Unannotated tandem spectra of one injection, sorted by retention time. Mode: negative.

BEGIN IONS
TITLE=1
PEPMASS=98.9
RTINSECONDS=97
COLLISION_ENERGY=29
54.8 3
98.7 100
END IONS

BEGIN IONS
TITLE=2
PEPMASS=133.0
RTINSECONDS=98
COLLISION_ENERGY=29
114.8 2
132.9 100
END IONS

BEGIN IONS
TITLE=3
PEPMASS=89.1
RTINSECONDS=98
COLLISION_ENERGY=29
70.9 100
END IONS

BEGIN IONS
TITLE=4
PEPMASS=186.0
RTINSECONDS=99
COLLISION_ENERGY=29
72.7 5
87.8 4
88.8 9
89.7 5
90.8 21
91.8 20
92.7 17
93.9 5
102.9 5
110.0 4
114.8 5
115.9 12
117.0 9
122.0 11
123.2 23
124.0 29
125.1 44
133.9 8
134.7 8
135.9 10
140.3 5
140.9 25
141.9 6
143.0 6
145.9 13
146.9 48
148.0 49
149.0 10
154.0 5
155.0 6
155.9 4
165.4 10
166.2 32
167.0 100
168.1 55
169.0 7
END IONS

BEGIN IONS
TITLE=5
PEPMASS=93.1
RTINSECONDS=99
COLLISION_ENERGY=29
91.8 5
92.7 100
END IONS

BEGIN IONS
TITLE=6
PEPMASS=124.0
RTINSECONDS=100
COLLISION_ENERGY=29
61.7 100
79.7 83
104.9 3
124.0 12
END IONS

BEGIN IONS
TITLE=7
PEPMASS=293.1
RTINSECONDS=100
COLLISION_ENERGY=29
88.8 2
100.8 7
112.9 5
118.7 4
130.9 100
131.9 7
173.0 8
202.9 2
249.2 2
END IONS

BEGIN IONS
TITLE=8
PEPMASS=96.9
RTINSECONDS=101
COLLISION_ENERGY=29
52.8 2
96.7 100
END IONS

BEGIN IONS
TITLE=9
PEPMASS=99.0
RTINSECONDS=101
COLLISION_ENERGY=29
54.7 4
98.7 100
END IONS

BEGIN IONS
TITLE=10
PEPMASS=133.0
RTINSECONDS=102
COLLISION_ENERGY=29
114.9 2
132.9 100
END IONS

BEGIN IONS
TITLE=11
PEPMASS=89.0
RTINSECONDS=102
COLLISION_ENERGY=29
87.8 14
88.8 100
END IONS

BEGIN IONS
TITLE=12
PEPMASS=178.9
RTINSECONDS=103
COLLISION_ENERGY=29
86.8 5
88.8 15
100.8 3
106.8 6
112.9 4
116.9 3
118.7 13
131.0 5
132.9 13
134.8 100
136.0 4
140.8 3
142.8 32
149.0 6
158.3 2
160.8 50
179.0 2
END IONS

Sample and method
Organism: Nicotiana tabacum
Method: LC-MS negative ion mode, Thermo LTQ
Strain: White Burley
Material: leaf
Project: M-CMV infected Nicotiana tabacum
Repository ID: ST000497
